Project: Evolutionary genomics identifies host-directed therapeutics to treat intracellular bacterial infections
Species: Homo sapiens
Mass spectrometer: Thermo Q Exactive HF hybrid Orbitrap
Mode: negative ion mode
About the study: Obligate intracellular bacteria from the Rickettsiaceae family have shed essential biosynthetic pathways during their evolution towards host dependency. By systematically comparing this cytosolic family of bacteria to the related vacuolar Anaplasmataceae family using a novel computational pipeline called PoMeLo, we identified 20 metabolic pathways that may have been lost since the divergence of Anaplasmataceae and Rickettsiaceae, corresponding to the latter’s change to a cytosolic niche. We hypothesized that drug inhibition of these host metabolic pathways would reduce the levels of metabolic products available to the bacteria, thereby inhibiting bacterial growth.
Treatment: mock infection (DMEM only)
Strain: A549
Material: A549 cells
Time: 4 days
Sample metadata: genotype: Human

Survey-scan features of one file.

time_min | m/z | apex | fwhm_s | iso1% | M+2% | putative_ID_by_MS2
1.02 | 190.9283 | 4.0e7 | 1 | 2 | 1 |
1.02 | 146.9385 | 2.1e7 | 1 | 2 | 1 |
1.02 | 212.0750 | 8.8e6 | 2 | 10 | 4 |
1.02 | 160.8420 | 6.2e6 | 1 | - | - |
1.02 | 102.9487 | 3.8e6 | 1 | - | - |
1.02 | 336.8588 | 3.1e6 | 1 | - | - |
1.02 | 188.9331 | 2.6e6 | 1 | - | - |
1.02 | 170.8707 | 2.5e6 | 2 | - | - |
1.02 | 180.8996 | 2.5e6 | 1 | - | - |
1.02 | 164.8360 | 1.8e6 | 1 | - | - |
1.02 | 172.8677 | 1.7e6 | 2 | - | - |
1.02 | 189.9316 | 1.3e6 | 1 | - | - |
1.02 | 144.9432 | 1.3e6 | 1 | - | - |
1.04 | 134.8652 | 1.4e7 | 2 | - | - |
1.04 | 132.8678 | 1.3e7 | 2 | - | - |
1.04 | 136.8627 | 5.0e6 | 2 | - | - |
1.04 | 231.9316 | 2.3e6 | 3 | - | - |
1.04 | 112.9856 | 1.5e7 | 16 | - | - |
1.04 | 168.9893 | 1.2e7 | 1 | 3 | - |
1.04 | 91.0037 | 1.0e7 | 5 | - | - |
1.04 | 212.9792 | 7.7e6 | 1 | 4 | - | C4HF7O2 [M-H]-
1.04 | 152.0352 | 1.6e6 | 1 | - | - |
1.05 | 293.1790 | 4.8e6 | 2 | 14 | 4 |
1.06 | 138.0196 | 1.8e7 | 2 | 6 | 1 |
1.06 | 183.0046 | 5.8e6 | 2 | 9 | - | 2,4-Dinitrophenol, C6H4N2O5 [M-H]-
1.06 | 160.8420 | 4.1e6 | 2 | 3 | 93 |
1.06 | 197.8079 | 3.4e6 | 3 | - | - |
1.07 | 149.0767 | 2.9e6 | 2 | 10 | - |
1.07 | 195.8109 | 2.8e6 | 2 | - | - |
1.07 | 199.8049 | 1.5e6 | 3 | - | - |
1.08 | 165.9790 | 2.8e7 | 2 | 7 | 9 | C7H5NS2 [M-H]-
1.08 | 309.1741 | 3.9e6 | 2 | 14 | 2 |
1.09 | 265.1479 | 2.6e7 | 2 | 13 | 4 | C12H26O4S [M-H]-
1.09 | 178.8804 | 5.2e6 | 3 | 2 | 42 |
1.09 | 229.8608 | 4.0e6 | 1 | - | - |
1.09 | 121.0294 | 3.9e6 | 2 | 8 | - |
1.09 | 264.8298 | 3.4e6 | 1 | - | - |
1.09 | 287.8361 | 3.1e6 | 1 | - | - |
1.09 | 241.8235 | 2.0e6 | 2 | - | - |
1.09 | 84.9907 | 1.9e6 | 2 | - | - |
1.09 | 266.8264 | 1.4e6 | 1 | - | - |
1.09 | 243.8203 | 1.3e6 | 2 | - | - |
1.10 | 293.1759 | 5.4e6 | 2 | 16 | - |
1.10 | 206.8546 | 4.4e6 | 2 | - | - |
1.10 | 208.8514 | 1.5e6 | 2 | - | - |
1.11 | 465.3045 | 1.9e7 | 2 | 31 | 3 |
1.11 | 150.0018 | 5.4e6 | 2 | 8 | 4 |
1.11 | 183.8482 | 3.5e6 | 3 | - | - |
1.11 | 185.8452 | 2.1e6 | 3 | - | - |
1.11 | 162.9823 | 4.4e6 | 2 | - | - |
1.11 | 118.9924 | 2.5e6 | 2 | - | - |
1.13 | 339.2653 | 6.7e6 | 2 | 22 | 3 | C19H35N2O3-
1.14 | 353.2004 | 1.5e6 | 3 | 19 | - |
1.14 | 297.2435 | 1.6e6 | 3 | 19 | - |
1.16 | 271.2279 | 1.5e7 | 2 | 17 | 1 | C16H31O3-
1.16 | 221.0819 | 2.4e6 | 2 | 11 | - |
1.18 | 182.0095 | 1.3e6 | 3 | - | - |
1.19 | 91.0037 | 9.0e6 | 2 | - | - |
1.21 | 239.1289 | 2.7e6 | 2 | 14 | - | C13H19O4-
1.22 | 252.0734 | 5.3e6 | 2 | 8 | 8 | C9H18NO3S2-
1.23 | 173.1182 | 1.3e6 | 2 | 10 | - | C9H17O3-
1.25 | 339.1999 | 9.3e6 | 3 | 21 | 4 |
1.25 | 160.8420 | 4.2e6 | 10 | - | - |
1.25 | 162.8391 | 4.0e6 | 10 | - | - |
1.25 | 243.1601 | 1.3e6 | 2 | 14 | - | C13H23O4-
1.26 | 171.0662 | 2.6e6 | 2 | 8 | - | C8H11O4-
1.26 | 325.1843 | 1.9e7 | 4 | 19 | 4 | C18H29O3S-
1.27 | 126.9049 | 2.6e7 | 2 | - | - |
1.27 | 144.9917 | 2.0e6 | 2 | - | - |
1.27 | 316.7390 | 1.8e6 | 2 | - | - |
1.28 | 91.0037 | 1.1e7 | 6 | - | - |
1.28 | 252.7777 | 2.4e6 | 2 | - | - |
1.28 | 227.0924 | 1.5e6 | 2 | 12 | - | C11H15O5-
1.28 | 344.7133 | 1.5e6 | 1 | - | - |
1.28 | 254.7747 | 1.4e6 | 2 | - | - |
1.28 | 311.1687 | 2.9e7 | 2 | 19 | 4 | C17H27O3S-
1.28 | 213.9638 | 2.0e7 | 2 | 6 | 8 | C7H4NO3S2-
1.29 | 68.9956 | 6.6e6 | 2 | - | - |
1.30 | 113.9887 | 1.6e7 | 1 | - | - |
1.30 | 289.1841 | 1.5e6 | 2 | - | - |
1.31 | 242.1762 | 3.3e6 | 3 | - | - | C13H24NO3-
1.32 | 112.9854 | 1.5e9 | 2 | 2 | - |
1.32 | 68.9957 | 1.2e8 | 1 | 1 | - |
1.32 | 226.9784 | 1.0e8 | 2 | 4 | 1 | C4HF6O4-
1.32 | 248.9603 | 2.6e7 | 3 | 4 | - | C4F6NaO4-
1.32 | 154.9736 | 1.5e6 | 3 | - | - |
1.32 | 68.9957 | 1.2e8 | 2 | 1 | - |
1.32 | 394.8905 | 2.3e7 | 2 | 7 | 2 |
1.32 | 392.8952 | 1.5e6 | 2 | - | - |
1.32 | 158.9910 | 1.4e6 | 2 | - | - |
1.32 | 112.6476 | 1.4e6 | 2 | - | - |
1.33 | 297.1529 | 1.9e7 | 3 | 17 | 4 |
1.33 | 316.8744 | 1.9e6 | 4 | - | - |
1.33 | 530.8654 | 1.8e6 | 3 | - | - |
1.33 | 293.1429 | 1.4e6 | 1 | - | - |
1.34 | 137.0243 | 4.0e6 | 2 | 5 | - |
1.35 | 236.0962 | 1.2e7 | 2 | 9 | 5 | C9H18NO4S-
1.36 | 157.0505 | 4.1e6 | 2 | 8 | - |
1.36 | 201.1132 | 1.9e6 | 3 | - | - | Sebacic acid, C10H18O4 [M-H]-
1.37 | 197.8079 | 4.4e6 | 3 | - | - |
